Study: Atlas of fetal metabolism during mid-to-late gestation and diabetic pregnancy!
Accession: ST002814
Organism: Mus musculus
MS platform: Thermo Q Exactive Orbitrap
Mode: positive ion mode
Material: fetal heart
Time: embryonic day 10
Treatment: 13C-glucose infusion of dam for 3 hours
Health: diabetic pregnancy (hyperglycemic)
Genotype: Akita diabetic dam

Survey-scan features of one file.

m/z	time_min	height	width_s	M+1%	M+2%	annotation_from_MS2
590.3624	1.32	1.4e6	9	-	-
509.2812	1.32	5.4e5	12	-	-
532.3568	1.37	1.4e6	12	-	-
422.5936	1.37	6.1e5	18	83	-
328.2009	1.37	5.2e5	12	-	-
478.9760	1.37	3.7e5	12	-	-
504.3254	1.42	1.6e8	17	31	6
654.3339	1.42	8.6e7	14	36	7
638.3388	1.42	8.4e6	17	37	8
637.3059	1.42	5.7e6	14	35	8
72.7032	1.42	5.0e6	11	-	-
487.2982	1.42	4.7e6	17	31	-
294.8620	1.42	3.5e6	14	48	-
389.2549	1.42	3.5e6	17	81	-
351.2442	1.42	3.0e6	17	60	-
292.1930	1.42	1.9e6	12	-	-
672.3445	1.42	1.9e6	17	37	-
362.9879	1.42	1.9e6	12	34	-
72.8147	1.42	1.7e6	11	-	-
263.6851	1.42	1.5e6	12	-	-
363.2386	1.42	1.5e6	14	-	-
334.4797	1.42	1.5e6	14	-	-
292.4439	1.42	1.3e6	12	-	-
334.7305	1.42	1.3e6	12	-	-
434.7815	1.42	1.3e6	17	49	-
973.5905	1.42	1.1e6	14	74	-
290.1899	1.42	1.1e6	17	-	-
702.2154	1.42	1.1e6	14	61	42
801.5553	1.42	9.6e5	17	55	-
384.5830	1.42	9.2e5	14	53	-
990.6166	1.42	8.1e5	12	53	-
483.6485	1.42	8.1e5	25	124	-
427.2660	1.42	6.8e5	14	-	-
777.2351	1.42	5.5e5	14	-	-
434.0337	1.42	5.3e5	14	-	-
391.4959	1.42	5.0e5	12	-	-
70.9260	1.42	4.6e5	12	-	-
126.0798	1.42	3.5e5	12	-	-
441.7893	1.47	3.7e6	17	52	-
256.8513	1.47	3.7e6	22	43	-
300.1996	1.47	2.9e6	22	35	-
784.5887	1.47	2.6e6	17	48	-
902.5819	1.47	1.6e6	17	63	-
621.3113	1.47	1.1e6	17	37	-
628.1970	1.47	1.1e6	17	55	42
680.4819	1.47	1.0e6	17	60	-
445.6375	1.47	9.8e5	20	92	-
506.2558	1.47	9.5e5	17	27	-
350.2077	1.47	8.0e5	17	-	-
527.3386	1.47	7.9e5	14	-	-
832.5874	1.47	7.2e5	17	50	-
830.5723	1.47	7.1e5	17	52	-
554.1775	1.47	6.7e5	14	-	-
540.4282	1.47	6.4e5	22	-	-
544.3647	1.47	6.2e5	22	-	-
522.2504	1.47	6.0e5	22	-	-
776.2347	1.47	5.5e5	17	-	-
491.7977	1.47	5.0e5	14	-	-
374.5795	1.47	4.2e5	12	-	-
433.7831	1.47	3.9e5	17	-	-
576.3716	1.47	3.7e5	14	-	-
850.2527	1.47	3.6e5	14	-	-
667.9521	1.47	3.4e5	17	-	-
498.8057	1.47	3.3e5	12	-	-
502.3179	1.51	5.0e7	19	34	-
485.2911	1.51	8.3e6	19	30	-
768.5707	1.51	7.4e6	19	51	15
918.5795	1.51	7.1e6	17	53	19
384.7732	1.51	5.1e6	22	55	-
782.5740	1.51	4.7e6	22	51	43
758.5715	1.51	4.7e6	22	49	29	PC 34:2, C42H80NO8P [M+H]+
806.5720	1.51	2.7e6	19	47	-
808.5866	1.51	2.5e6	22	48	-
450.3802	1.51	2.2e6	19	27	-
756.5559	1.51	2.2e6	19	34	-
732.5559	1.51	2.0e6	25	51	-
526.3629	1.51	1.8e6	17	55	-
452.3232	1.51	1.7e6	22	25	-
810.6016	1.51	1.6e6	22	52	-
583.3789	1.51	1.5e6	20	71	-
284.2954	1.51	1.5e6	28	-	-
265.2534	1.51	1.4e6	30	-	-
293.1916	1.51	1.4e6	30	46	-
780.5563	1.51	1.4e6	17	31	-
786.6033	1.51	1.3e6	25	54	-
391.2856	1.51	1.2e6	19	29	-
730.5394	1.51	1.1e6	22	-	-
338.3425	1.51	1.1e6	25	-	-
310.3111	1.51	1.1e6	28	-	-
599.3921	1.51	1.0e6	17	-	-
619.6151	1.51	7.8e5	17	-	-
419.3169	1.51	7.6e5	22	-	-
467.2808	1.51	7.4e5	19	-	-
336.5688	1.51	7.1e5	31	-	-
834.6023	1.51	6.9e5	25	-	-
383.7652	1.51	6.7e5	19	-	-
900.5684	1.51	6.7e5	19	-	-
600.4701	1.51	6.1e5	17	-	-
419.7758	1.51	5.9e5	17	-	-
438.3804	1.51	5.1e5	17	-	-
468.3910	1.51	4.9e5	22	-	-
724.9678	1.51	4.7e5	19	97	-
336.3270	1.51	4.6e5	22	-	-
532.3865	1.51	4.6e5	28	-	-
754.5405	1.51	4.5e5	22	-	-
430.2461	1.51	4.4e5	19	-	-
444.3332	1.51	4.2e5	28	-	-
360.1818	1.51	4.2e5	22	-	-
394.3541	1.51	4.1e5	19	-	-
352.3220	1.51	4.1e5	22	-	-
350.3277	1.51	3.9e5	11	-	-
489.2289	1.51	3.5e5	14	-	-
556.4439	1.51	3.5e5	30	-	-
322.1949	1.51	3.5e5	17	-	-
282.2798	1.56	2.6e8	30	20	2
563.5528	1.56	8.4e7	25	39	8
299.3064	1.56	1.2e7	30	19	-	C18H39N2O+
766.5559	1.56	7.0e6	22	49	-
466.1768	1.56	6.0e6	19	17	-
916.5643	1.56	3.8e6	22	61	-
299.2589	1.56	3.4e6	22	22	-
390.3225	1.56	2.7e6	28	28	18
280.3872	1.56	2.2e6	25	-	-
468.1932	1.56	1.1e6	22	-	-
300.2905	1.56	1.0e6	27	-	-
399.2519	1.56	1.0e6	22	-	-
313.1444	1.56	9.6e5	30	-	-
500.3810	1.56	8.7e5	19	-	-
591.5843	1.56	8.5e5	17	-	-
375.3115	1.56	8.2e5	22	-	-
357.3007	1.56	8.2e5	22	-	-
451.1659	1.56	8.2e5	16	-	-
295.2276	1.56	7.3e5	19	-	-
392.3384	1.56	7.2e5	19	-	-
368.3018	1.56	6.1e5	19	-	-
380.3382	1.56	5.8e5	25	-	-
336.3120	1.56	5.7e5	16	-	-
585.3765	1.56	5.7e5	22	-	-
934.5749	1.56	5.6e5	16	70	-
348.3118	1.56	5.5e5	30	-	-
484.3859	1.56	5.2e5	22	-	-
386.2102	1.56	5.1e5	22	-	-
704.5243	1.56	5.1e5	17	-	-
70.5692	1.56	5.0e5	30	-	-
730.4225	1.56	4.9e5	13	-	-
337.2020	1.56	4.9e5	30	-	-
558.4229	1.56	4.8e5	22	-	-
278.1869	1.56	4.8e5	36	-	-
247.2428	1.56	4.6e5	25	-	-
400.3070	1.56	4.4e5	25	-	-
728.4076	1.56	4.3e5	11	-	-
149.1329	1.56	4.0e5	22	-	-
488.3599	1.56	3.9e5	25	-	-
512.4174	1.56	3.8e5	25	-	-
283.2661	1.56	3.7e5	22	-	-
424.3648	1.56	3.7e5	11	-	-
617.5993	1.56	3.6e5	16	-	-
482.4069	1.56	3.5e5	17	-	-
932.5601	1.56	3.4e5	13	-	-
526.4332	1.56	3.3e5	14	-	-
561.5372	1.60	7.2e7	22	38	-
296.2592	1.60	5.7e7	25	19	2	C18H34NO2+
297.2908	1.60	4.3e7	25	17	2	C18H37N2O+
298.2748	1.60	2.3e7	25	18	2
559.5215	1.60	2.0e7	22	41	-
263.2378	1.60	1.5e7	27	21	-	C18H31O+
256.2642	1.60	8.8e6	27	15	-
537.5372	1.60	7.1e6	25	37	7	C34H69N2O2+
404.2197	1.60	4.7e6	25	20	78
245.2272	1.60	3.4e6	25	18	-
295.2752	1.60	3.3e6	25	26	-
332.1501	1.60	2.2e6	22	25	-
271.2277	1.60	2.1e6	19	13	-
280.2771	1.60	1.8e6	13	-	-
764.5429	1.60	1.5e6	22	58	-
288.2541	1.60	1.4e6	22	-	-
280.3916	1.60	1.4e6	25	-	-
334.2515	1.60	1.3e6	25	-	-
280.3268	1.60	1.3e6	19	-	-
341.2445	1.60	1.2e6	25	-	-
280.2294	1.60	1.2e6	11	-	-
422.3487	1.60	1.2e6	22	-	-
280.2943	1.60	1.1e6	13	-	-
282.1554	1.60	1.1e6	22	-	-
315.1237	1.60	1.1e6	19	-	-
198.1858	1.60	1.0e6	25	-	-
382.2807	1.60	1.0e6	19	-	-
184.1703	1.60	1.0e6	27	-	-
373.2960	1.60	9.8e5	25	-	-
442.3390	1.60	9.8e5	25	-	-
379.2492	1.60	9.5e5	19	-	-
308.2953	1.60	9.1e5	30	-	-
416.2295	1.60	9.0e5	16	-	-
285.2065	1.60	8.4e5	14	-	-
286.2384	1.60	8.1e5	22	-	-
196.1703	1.60	7.4e5	22	-	-
313.2382	1.60	7.4e5	19	-	-
210.1859	1.60	7.2e5	19	-	-
105.0699	1.60	6.5e5	25	-	-
440.3232	1.60	6.4e5	16	-	-
83.0855	1.60	6.1e5	27	-	-
362.2912	1.60	5.8e5	19	-	-
449.1500	1.60	5.6e5	14	-	-
498.3654	1.60	5.5e5	22	-	-
253.2168	1.60	4.9e5	22	-	-
668.4539	1.60	4.7e5	19	-	-
128.1074	1.60	4.6e5	11	-	-
95.0853	1.60	4.5e5	22	-	-
165.1642	1.60	4.0e5	16	-	-
609.5216	1.60	3.9e5	14	-	-
430.2042	1.60	3.8e5	30	-	-
133.1015	1.60	3.5e5	33	-	-
331.2854	1.60	3.3e5	39	-	-
280.2642	1.65	5.5e8	27	19	1	C18H34NO+
404.2080	1.65	1.0e8	22	24	4	C22H30NO6+
278.2489	1.65	9.0e7	22	20	4
387.1814	1.65	2.9e7	22	24	3
387.1940	1.65	4.4e6	25	21	22
535.5214	1.65	2.9e6	25	43	-
577.5321	1.65	2.7e6	19	37	-
267.1236	1.65	2.0e6	22	17	-
270.2437	1.65	1.9e6	22	-	-
384.2967	1.65	1.8e6	16	-	-
357.2392	1.65	1.7e6	25	-	-
579.5479	1.65	1.5e6	22	41	-
330.2648	1.65	1.4e6	27	26	-
485.3601	1.65	1.4e6	22	32	-
593.5268	1.65	1.4e6	19	33	-
666.4368	1.65	1.4e6	14	45	-
362.7599	1.65	1.2e6	19	38	-
70.0653	1.65	1.0e6	27	-	-
279.2334	1.65	9.7e5	22	-	-
359.2547	1.65	8.9e5	22	-	-
340.2704	1.65	8.5e5	14	-	-
418.1875	1.65	8.4e5	19	-	-
315.3013	1.65	7.9e5	22	-	-
105.0707	1.65	7.8e5	19	-	-
121.0645	1.65	7.8e5	22	-	-
269.2119	1.65	7.4e5	19	-	-
355.2853	1.65	6.4e5	22	-	-
668.4663	1.65	6.2e5	19	-	-
149.0601	1.65	5.9e5	22	-	-
81.0699	1.65	5.9e5	25	-	-
426.3437	1.65	5.5e5	22	-	-
302.2335	1.65	5.3e5	19	-	-
332.2358	1.65	5.1e5	22	-	-
282.4021	1.65	5.0e5	28	-	-
731.5436	1.65	4.8e5	17	-	-
790.3832	1.65	4.8e5	14	-	-
291.2436	1.65	4.7e5	19	-	-
385.1657	1.65	4.5e5	16	-	-
399.1450	1.65	4.3e5	19	-	-
286.2748	1.65	4.2e5	33	-	-
432.2394	1.65	4.1e5	39	-	-
279.1598	1.65	4.1e5	31	-	-
313.2860	1.65	3.7e5	16	-	-
310.2592	1.65	3.7e5	16	-	-
212.2016	1.65	3.4e5	22	-	-
316.3218	1.69	2.1e7	25	19	2	C19H42NO2+
294.2436	1.69	1.5e7	25	20	-
419.1712	1.69	1.3e7	22	26	4	C22H27O8+
420.2029	1.69	8.3e6	22	28	-
316.2855	1.69	7.5e6	25	23	-
436.1978	1.69	7.2e6	19	25	-	C22H30NO8+
243.1837	1.69	6.6e6	27	29	-
283.1184	1.69	6.3e6	25	16	-
310.2385	1.69	5.7e6	22	21	-	C18H32NO3+
403.1764	1.69	5.3e6	22	34	-
312.2540	1.69	4.9e6	25	19	-
401.1607	1.69	4.6e6	22	25	-	C22H25O7+
314.2697	1.69	4.5e6	25	22	-
280.2156	1.69	3.3e6	16	19	19
595.5426	1.69	2.8e6	19	37	-
292.2279	1.69	2.5e6	22	28	-
326.2544	1.69	1.9e6	19	-	-
261.2222	1.69	1.9e6	22	-	-
557.5060	1.69	1.8e6	22	44	-
280.1426	1.69	1.8e6	25	-	-
325.2496	1.69	1.7e6	19	-	-
282.2303	1.69	1.5e6	16	-	-
481.4744	1.69	1.3e6	19	28	-
324.2387	1.69	1.2e6	19	-	-
272.1867	1.69	1.2e6	16	-	-
280.1984	1.69	1.2e6	19	-	-
296.1866	1.69	1.2e6	19	-	-
119.0490	1.69	1.2e6	22	-	-
575.5164	1.69	1.2e6	16	39	-
684.4483	1.69	1.1e6	14	-	-
228.2330	1.69	1.1e6	27	-	-
395.3015	1.69	9.6e5	16	-	-
266.1972	1.69	9.5e5	19	-	-
375.2500	1.69	8.9e5	22	-	-
326.2335	1.69	8.6e5	22	-	-
509.5057	1.69	8.2e5	19	-	-
280.2895	1.69	7.0e5	27	-	-
682.4322	1.69	6.5e5	14	-	-
524.3725	1.69	6.2e5	14	-	-
330.3377	1.69	6.1e5	22	-	-
282.4095	1.69	5.8e5	30	-	-
278.1992	1.69	5.2e5	22	-	-
288.3066	1.69	4.4e5	14	-	-
91.2875	1.69	4.3e5	36	-	-
224.2016	1.69	4.2e5	36	-	-
217.1555	1.69	4.0e5	34	-	-
698.4281	1.69	3.8e5	14	-	-
288.2904	1.74	7.8e7	25	19	2
251.1862	1.74	3.1e6	16	-	-
228.1966	1.74	2.8e6	19	16	-
200.2015	1.74	2.1e6	25	-	-
276.2331	1.74	2.0e6	25	20	-
328.2490	1.74	1.9e6	22	-	-
242.1759	1.74	1.5e6	25	-	-
308.2226	1.74	1.5e6	25	-	-
214.1808	1.74	9.1e5	19	-	-
434.1822	1.74	9.0e5	27	-	-
274.0848	1.74	8.4e5	16	-	-
249.1702	1.74	8.0e5	14	-	-
400.3433	1.74	7.5e5	16	-	-
200.1652	1.74	7.4e5	17	-	-
329.3172	1.74	6.5e5	17	-	-
255.1600	1.74	6.1e5	14	-	-
332.3170	1.74	5.9e5	25	-	-
344.2441	1.74	5.8e5	19	-	-
544.3411	1.74	5.8e5	16	-	-
219.1880	1.74	5.3e5	19	-	-
329.2808	1.74	5.0e5	22	-	-
479.4585	1.74	5.0e5	22	-	-
332.2804	1.74	4.6e5	16	-	-
207.1598	1.74	4.5e5	16	-	-
281.3938	1.74	4.0e5	25	-	-
336.2488	1.74	3.9e5	25	-	-
242.2122	1.74	3.6e5	14	-	-
345.2756	1.74	3.5e5	14	-	-
163.1334	1.78	8.0e6	16	8	-
180.1600	1.78	2.5e6	14	-	-
258.2799	1.78	2.3e6	19	18	-
309.2277	1.78	2.0e6	22	-	-
203.1397	1.78	1.9e6	16	-	-
186.1495	1.78	1.8e6	17	-	-
496.3410	1.78	1.7e6	22	25	-
198.1496	1.78	9.6e5	19	-	-
280.3106	1.78	8.4e5	27	-	-
520.3412	1.78	8.2e5	19	-	-
182.1546	1.78	7.6e5	27	-	-
191.1284	1.78	6.6e5	14	-	-
279.0941	1.78	6.5e5	16	-	-
347.2912	1.78	6.1e5	22	-	-
476.3077	1.78	5.4e5	14	-	-
123.0810	1.78	5.2e5	14	-	-
288.2735	1.78	5.2e5	25	-	-
365.3021	1.78	5.0e5	22	-	-
181.1229	1.78	4.8e5	25	-	-
435.1662	1.78	4.5e5	11	-	-
246.1709	1.78	4.2e5	22	-	-
228.1603	1.78	4.2e5	25	-	-
372.3120	1.78	4.1e5	16	-	-
171.1020	1.78	4.1e5	33	-	-
172.1701	1.78	3.5e5	17	-	-
195.1385	1.78	3.4e5	17	-	-
230.2486	1.83	5.3e6	17	15	-
301.2857	1.83	2.7e6	14	-	-
212.1652	1.83	2.5e6	19	12	-
155.1071	1.83	1.6e6	22	-	-
469.1768	1.83	1.3e6	11	-	-
109.1019	1.83	1.2e6	27	-	-
388.2551	1.83	1.1e6	14	-	-
171.1498	1.83	9.6e5	37	-	-
360.2026	1.83	9.3e5	11	-	-
257.2229	1.83	8.6e5	17	-	-
170.1544	1.83	7.0e5	33	-	-
432.2816	1.83	6.4e5	14	-	-
215.1284	1.83	5.6e5	17	-	-
295.2125	1.83	5.5e5	17	-	-
371.3276	1.83	5.3e5	14	-	-
226.1808	1.83	4.7e5	11	-	-
173.1178	1.83	4.4e5	17	-	-
115.0760	1.83	4.0e5	20	-	-
223.1547	1.83	4.0e5	37	-	-
199.1334	1.83	3.7e5	17	-	-
229.1443	1.83	3.5e5	17	-	-
290.2123	1.83	3.5e5	19	-	-
169.1228	1.83	3.4e5	17	-	-
172.1337	1.88	2.1e7	20	9	-	C9H18NO2+
135.1021	1.88	8.8e6	14	-	-
241.1918	1.88	5.0e6	14	14	-
229.1917	1.88	3.5e6	14	15	-
221.1705	1.88	2.8e6	20	27	-
193.1442	1.88	2.2e6	11	-	-
152.1286	1.88	2.0e6	14	-	-
343.2964	1.88	1.7e6	17	-	-
244.1915	1.88	1.5e6	11	-	-
344.2288	1.88	1.5e6	11	-	-
292.2125	1.88	1.4e6	14	-	-
210.1705	1.88	1.0e6	11	-	-
450.1770	1.88	8.2e5	14	-	-
221.1655	1.88	7.7e5	11	-	-
141.0914	1.88	6.5e5	29	-	-
216.1965	1.88	3.8e5	17	-	-
211.1334	1.88	3.4e5	17	-	-
158.1181	1.92	4.6e6	29	8	-
